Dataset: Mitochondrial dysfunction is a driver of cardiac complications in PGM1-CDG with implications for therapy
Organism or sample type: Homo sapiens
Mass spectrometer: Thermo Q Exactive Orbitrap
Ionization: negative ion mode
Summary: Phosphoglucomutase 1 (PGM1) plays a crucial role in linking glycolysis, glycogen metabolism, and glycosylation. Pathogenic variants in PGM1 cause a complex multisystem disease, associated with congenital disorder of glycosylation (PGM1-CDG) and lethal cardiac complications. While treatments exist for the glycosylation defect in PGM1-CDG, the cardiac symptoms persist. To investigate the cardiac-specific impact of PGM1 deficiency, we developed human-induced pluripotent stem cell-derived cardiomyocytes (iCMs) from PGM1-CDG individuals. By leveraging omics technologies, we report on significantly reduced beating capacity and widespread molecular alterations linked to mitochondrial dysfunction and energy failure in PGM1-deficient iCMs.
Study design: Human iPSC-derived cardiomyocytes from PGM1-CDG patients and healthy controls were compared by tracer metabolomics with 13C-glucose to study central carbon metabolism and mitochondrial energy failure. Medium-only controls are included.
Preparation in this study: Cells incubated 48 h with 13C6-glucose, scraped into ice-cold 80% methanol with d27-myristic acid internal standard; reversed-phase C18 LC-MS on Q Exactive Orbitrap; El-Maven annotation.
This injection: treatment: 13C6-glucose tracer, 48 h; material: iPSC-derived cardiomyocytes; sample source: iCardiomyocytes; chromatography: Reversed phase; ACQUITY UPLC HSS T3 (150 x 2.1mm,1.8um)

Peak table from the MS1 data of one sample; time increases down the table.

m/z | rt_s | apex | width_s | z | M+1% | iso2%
236.999 | 829 | 4.7e5 | 15 | 1 | 26 | -
119.017 | 830 | 1.1e6 | 15 | - | - | -
174.041 | 830 | 1.5e7 | 3 | - | - | -
115.004 | 830 | 1.4e7 | 15 | - | - | -
215.017 | 830 | 1.6e6 | 17 | - | - | -
91.031 | 830 | 4.5e5 | 15 | - | - | -
115.921 | 831 | 1.5e7 | 3 | - | - | -
178.054 | 831 | 1.6e6 | 3 | - | - | -
71.014 | 831 | 6.6e5 | 13 | - | - | -
234.946 | 831 | 5.6e5 | 15 | - | - | -
177.051 | 832 | 4.5e6 | 3 | - | - | -
149.037 | 832 | 1.2e6 | 14 | - | - | -
161.046 | 832 | 1.9e6 | 38 | - | - | -
135.024 | 832 | 4.6e5 | 7 | - | - | -
179.058 | 833 | 1.9e6 | 3 | - | - | -
151.043 | 833 | 4.5e5 | 14 | - | - | -
180.061 | 834 | 7.8e5 | 3 | - | - | -
135.018 | 834 | 5.0e5 | 5 | - | - | -
179.035 | 834 | 4.5e5 | 30 | - | - | -
129.019 | 834 | 7.6e6 | 5 | - | - | -
150.040 | 834 | 4.6e5 | 15 | - | - | -
119.035 | 835 | 5.7e6 | 33 | - | - | -
71.014 | 835 | 6.6e5 | 4 | - | - | -
129.019 | 836 | 7.5e6 | 13 | - | - | -
232.939 | 837 | 2.0e6 | 18 | - | - | -
133.018 | 837 | 5.6e5 | 14 | - | - | -
135.019 | 838 | 1.7e6 | 9 | - | - | -
133.017 | 838 | 1.0e6 | 8 | - | - | -
156.030 | 838 | 9.2e5 | 5 | - | - | -
145.014 | 838 | 3.5e6 | 9 | - | - | -
130.023 | 838 | 4.6e5 | 20 | - | - | -
132.058 | 839 | 3.7e6 | 5 | - | - | -
246.955 | 839 | 6.6e5 | 17 | - | - | -
115.921 | 839 | 1.6e7 | 9 | - | - | -
174.037 | 839 | 2.6e6 | 5 | - | - | -
212.075 | 840 | 1.2e7 | 6 | - | - | -
163.025 | 840 | 8.6e5 | 41 | - | - | -
158.037 | 840 | 5.0e5 | 15 | - | - | -
174.045 | 840 | 2.3e6 | 7 | 1 | 15 | 43
87.046 | 840 | 5.6e5 | 19 | - | - | -
571.068 | 841 | 2.8e6 | 19 | 1 | 27 | 16
576.085 | 841 | 2.7e6 | 19 | 1 | 26 | -
196.023 | 841 | 1.1e6 | 18 | 1 | 16 | -
179.057 | 842 | 1.2e7 | 7 | 1 | 3 | -
256.044 | 842 | 2.8e6 | 17 | 1 | 19 | -
570.065 | 842 | 2.3e6 | 18 | - | - | -
88.040 | 842 | 2.0e6 | 15 | - | - | -
565.048 | 842 | 1.7e6 | 18 | 1 | 17 | 10
117.010 | 842 | 1.2e6 | 6 | - | - | -
274.966 | 842 | 6.9e5 | 13 | - | - | -
575.082 | 842 | 5.7e5 | 9 | - | - | -
371.070 | 842 | 5.6e5 | 9 | 1 | 28 | -
373.077 | 842 | 4.7e5 | 8 | 1 | 37 | -
273.966 | 843 | 6.6e6 | 9 | 1 | 15 | 4
132.058 | 843 | 4.8e6 | 4 | - | - | -
131.054 | 843 | 3.3e6 | 15 | - | - | -
275.972 | 843 | 2.2e6 | 11 | 1 | 14 | 22
156.030 | 843 | 1.5e6 | 13 | 1 | 15 | -
175.038 | 843 | 1.2e6 | 17 | - | - | -
134.064 | 843 | 6.6e5 | 15 | - | - | -
114.047 | 843 | 4.7e5 | 11 | - | - | -
89.044 | 843 | 4.5e5 | 15 | - | - | -
130.051 | 843 | 1.5e7 | 13 | - | - | -
141.017 | 843 | 1.4e7 | 3 | - | - | -
145.014 | 843 | 8.6e6 | 5 | - | - | -
114.020 | 843 | 3.3e6 | 17 | 1 | 15 | 19
133.061 | 843 | 1.7e6 | 15 | - | - | -
112.040 | 843 | 1.4e6 | 17 | - | - | -
578.092 | 843 | 6.9e5 | 18 | 1 | 36 | -
276.976 | 844 | 7.7e5 | 15 | - | - | -
188.056 | 845 | 3.1e6 | 8 | - | - | -
116.929 | 846 | 1.1e7 | 3 | - | - | -
617.111 | 846 | 5.0e6 | 15 | 1 | 34 | -
612.095 | 846 | 4.8e6 | 19 | 1 | 31 | -
619.118 | 846 | 3.1e6 | 14 | 1 | 28 | -
614.101 | 846 | 2.5e6 | 20 | 1 | 29 | -
611.091 | 846 | 2.1e6 | 19 | - | - | -
606.075 | 846 | 1.8e6 | 12 | - | - | -
258.050 | 846 | 9.3e5 | 18 | - | - | -
174.048 | 846 | 5.6e5 | 10 | - | - | -
616.108 | 847 | 1.1e6 | 14 | - | - | -
192.070 | 847 | 4.8e5 | 16 | - | - | -
190.063 | 847 | 1.2e6 | 14 | - | - | -
130.944 | 848 | 6.9e6 | 5 | - | - | -
188.056 | 848 | 4.7e6 | 3 | - | - | -
176.052 | 848 | 7.4e5 | 9 | - | - | -
312.069 | 848 | 4.4e5 | 14 | - | - | -
176.044 | 848 | 6.1e5 | 6 | - | - | -
174.045 | 849 | 1.9e6 | 10 | - | - | -
212.075 | 851 | 1.2e7 | 10 | - | - | -
174.046 | 851 | 7.1e5 | 11 | - | - | -
188.056 | 851 | 5.6e6 | 5 | 1 | 11 | -
119.035 | 852 | 4.8e6 | 9 | - | - | -
117.044 | 853 | 5.1e5 | 22 | - | - | -
101.024 | 854 | 1.3e7 | 8 | - | - | -
149.009 | 854 | 1.2e6 | 31 | - | - | -
176.039 | 854 | 6.6e5 | 11 | - | - | -
218.140 | 855 | 4.6e6 | 187 | - | - | -
197.043 | 855 | 2.9e6 | 20 | 1 | 8 | -
130.087 | 855 | 4.9e5 | 43 | - | - | -
101.024 | 855 | 1.4e7 | 3 | - | - | -
116.929 | 856 | 1.3e7 | 5 | - | - | -
149.028 | 857 | 1.2e6 | 14 | - | - | -
254.103 | 857 | 8.3e5 | 17 | 1 | 16 | -
147.021 | 857 | 3.2e6 | 13 | - | - | -
148.024 | 858 | 1.5e6 | 9 | - | - | -
150.031 | 858 | 5.0e5 | 14 | - | - | -
116.929 | 859 | 1.3e7 | 3 | - | - | -
283.043 | 859 | 5.4e5 | 16 | - | - | -
245.939 | 859 | 4.6e5 | 25 | - | - | -
244.939 | 861 | 3.9e6 | 27 | 1 | 6 | -
200.950 | 861 | 1.4e6 | 27 | - | - | -
313.017 | 861 | 8.7e5 | 11 | - | - | -
221.077 | 861 | 5.4e5 | 11 | - | - | -
166.996 | 861 | 5.7e6 | 18 | - | - | -
118.999 | 861 | 1.5e6 | 29 | - | - | -
248.999 | 861 | 6.4e5 | 15 | - | - | -
227.017 | 862 | 8.0e5 | 19 | - | - | -
145.017 | 862 | 5.9e5 | 12 | - | - | -
189.077 | 862 | 5.6e5 | 35 | - | - | -
116.929 | 862 | 1.6e7 | 8 | - | - | -
198.077 | 862 | 4.6e5 | 26 | - | - | -
147.030 | 863 | 5.1e6 | 3 | - | - | -
172.958 | 865 | 1.7e6 | 27 | - | - | -
101.024 | 866 | 1.5e7 | 10 | - | - | -
130.944 | 866 | 9.4e6 | 18 | - | - | -
129.056 | 867 | 2.7e6 | 38 | 1 | 7 | -
125.061 | 867 | 5.0e5 | 48 | - | - | -
186.974 | 867 | 4.4e5 | 27 | - | - | -
96.960 | 868 | 1.1e7 | 4 | - | - | -
243.051 | 869 | 6.7e5 | 14 | - | - | -
136.077 | 869 | 5.8e5 | 149 | - | - | -
116.929 | 870 | 1.4e7 | 2 | - | - | -
264.963 | 870 | 5.1e5 | 14 | - | - | -
168.981 | 871 | 1.3e6 | 24 | - | - | -
115.004 | 872 | 6.0e6 | 14 | 1 | 14 | -
118.014 | 872 | 7.5e5 | 15 | - | - | -
116.929 | 873 | 1.6e7 | 5 | - | - | -
119.035 | 873 | 4.8e6 | 23 | - | - | -
71.014 | 873 | 4.9e5 | 32 | - | - | -
115.004 | 874 | 6.3e6 | 12 | - | - | -
159.030 | 874 | 2.1e6 | 20 | 1 | 8 | 4
130.944 | 874 | 9.5e6 | 7 | - | - | -
173.009 | 874 | 1.1e6 | 20 | - | - | -
197.007 | 874 | 4.4e5 | 20 | - | - | -
200.859 | 875 | 6.9e5 | 35 | - | - | -
341.017 | 876 | 6.5e5 | 11 | - | - | -
230.869 | 876 | 4.5e5 | 48 | - | - | -
201.077 | 877 | 6.3e5 | 26 | - | - | -
145.051 | 879 | 2.3e6 | 39 | 1 | 7 | -
131.071 | 881 | 1.6e6 | 41 | - | - | -
118.942 | 881 | 8.0e5 | 26 | - | - | -
159.066 | 883 | 1.1e6 | 86 | - | - | -
174.937 | 883 | 5.6e5 | 14 | - | - | -
332.189 | 883 | 5.4e5 | 27 | 1 | 20 | -
187.061 | 883 | 5.3e5 | 53 | - | - | -
314.876 | 883 | 5.2e5 | 14 | - | - | -
216.909 | 883 | 3.6e6 | 21 | - | - | -
259.839 | 883 | 2.8e6 | 10 | - | - | -
196.923 | 883 | 1.5e6 | 11 | - | - | -
97.960 | 884 | 6.2e5 | 14 | - | - | -
200.945 | 885 | 5.6e5 | 33 | - | - | -
141.017 | 886 | 1.6e7 | 7 | - | - | -
116.929 | 886 | 1.5e7 | 9 | - | - | -
196.885 | 886 | 2.8e6 | 21 | - | - | -
178.963 | 886 | 1.0e6 | 26 | - | - | -
98.964 | 886 | 6.8e5 | 13 | - | - | -
187.996 | 890 | 9.0e6 | 15 | - | - | -
88.988 | 890 | 6.8e6 | 28 | - | - | -
285.963 | 890 | 3.0e6 | 12 | - | - | -
205.035 | 890 | 2.9e6 | 22 | - | - | -
116.983 | 890 | 1.7e6 | 28 | - | - | -
147.020 | 890 | 6.4e5 | 6 | - | - | -
287.921 | 890 | 1.1e6 | 12 | - | - | -
153.056 | 891 | 4.2e6 | 25 | - | - | -
184.986 | 891 | 7.3e5 | 17 | - | - | -
215.184 | 891 | 6.6e5 | 44 | - | - | -
109.066 | 892 | 5.1e5 | 23 | - | - | -
119.035 | 894 | 4.6e6 | 19 | - | - | -
116.929 | 895 | 1.5e7 | 3 | - | - | -
172.001 | 895 | 1.4e6 | 12 | - | - | -
156.067 | 895 | 1.1e6 | 38 | - | - | -
302.033 | 895 | 4.7e5 | 24 | - | - | -
113.061 | 896 | 1.2e6 | 36 | - | - | -
284.111 | 896 | 5.6e5 | 20 | - | - | -
130.944 | 897 | 9.8e6 | 13 | - | - | -
214.181 | 898 | 4.8e6 | 70 | - | - | -
127.076 | 898 | 4.5e6 | 43 | 1 | 8 | -
171.066 | 898 | 1.2e6 | 45 | - | - | -
133.014 | 901 | 1.1e7 | 3 | - | - | -
130.944 | 901 | 1.0e7 | 3 | - | - | -
127.077 | 901 | 4.6e6 | 3 | - | - | -
226.145 | 901 | 1.7e6 | 92 | - | - | -
147.030 | 901 | 3.2e6 | 65 | - | - | -
155.071 | 904 | 8.1e6 | 48 | - | - | -
115.040 | 904 | 7.7e6 | 62 | - | - | -
173.082 | 904 | 6.9e6 | 44 | 1 | 9 | -
127.077 | 904 | 4.7e6 | 13 | - | - | -
280.158 | 904 | 1.5e6 | 28 | 1 | 14 | -
129.092 | 906 | 8.9e5 | 37 | - | - | -
